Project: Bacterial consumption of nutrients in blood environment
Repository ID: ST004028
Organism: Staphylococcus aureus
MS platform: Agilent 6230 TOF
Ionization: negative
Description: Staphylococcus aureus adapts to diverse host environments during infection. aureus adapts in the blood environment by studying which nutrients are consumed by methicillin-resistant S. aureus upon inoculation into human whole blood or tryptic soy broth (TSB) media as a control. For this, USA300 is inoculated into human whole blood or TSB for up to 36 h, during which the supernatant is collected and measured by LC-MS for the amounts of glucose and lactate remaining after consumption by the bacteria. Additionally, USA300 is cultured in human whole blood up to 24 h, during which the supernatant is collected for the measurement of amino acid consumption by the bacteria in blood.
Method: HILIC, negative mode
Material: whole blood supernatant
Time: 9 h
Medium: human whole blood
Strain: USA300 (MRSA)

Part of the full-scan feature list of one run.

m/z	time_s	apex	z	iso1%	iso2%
222.954	1357	5.8e3	-	-	-
90.131	1359	1.5e4	-	-	-
289.940	1360	9.2e3	-	-	-
1038.007	1360	8.2e3	-	-	-
175.965	1361	8.6e3	-	-	-
440.874	1361	7.7e3	-	-	-
452.860	1361	6.4e3	-	-	-
506.867	1362	9.0e3	-	-	-
362.934	1362	8.7e3	-	-	-
317.940	1362	7.6e3	-	-	-
424.889	1362	7.5e3	-	-	-
422.858	1362	6.7e3	-	-	-
454.856	1362	6.3e3	-	-	-
1021.622	1363	1.2e4	-	-	-
211.957	1365	1.0e4	-	-	-
388.886	1365	9.1e3	-	-	-
294.946	1365	7.9e3	-	-	-
284.941	1365	7.1e3	-	-	-
354.924	1366	9.0e3	-	-	-
486.870	1366	7.2e3	-	-	-
656.874	1366	6.9e3	-	-	-
456.872	1366	6.2e3	-	-	-
155.004	1367	2.9e4	-	-	-
209.954	1367	1.7e4	-	-	-
111.863	1367	1.3e4	-	-	-
396.905	1367	6.3e3	-	-	-
530.829	1368	6.2e3	-	-	-
448.862	1368	6.2e3	-	-	-
128.974	1369	1.4e4	-	-	-
352.916	1369	8.4e3	-	-	-
456.879	1369	6.4e3	-	-	-
502.849	1369	5.9e3	-	-	-
508.857	1369	5.9e3	-	-	-
438.877	1370	9.5e3	-	-	-
528.844	1370	7.1e3	-	-	-
443.897	1371	7.1e3	-	-	-
155.007	1372	2.9e4	-	-	-
90.136	1372	1.5e4	-	-	-
252.935	1372	6.5e3	-	-	-
175.965	1375	7.4e3	-	-	-
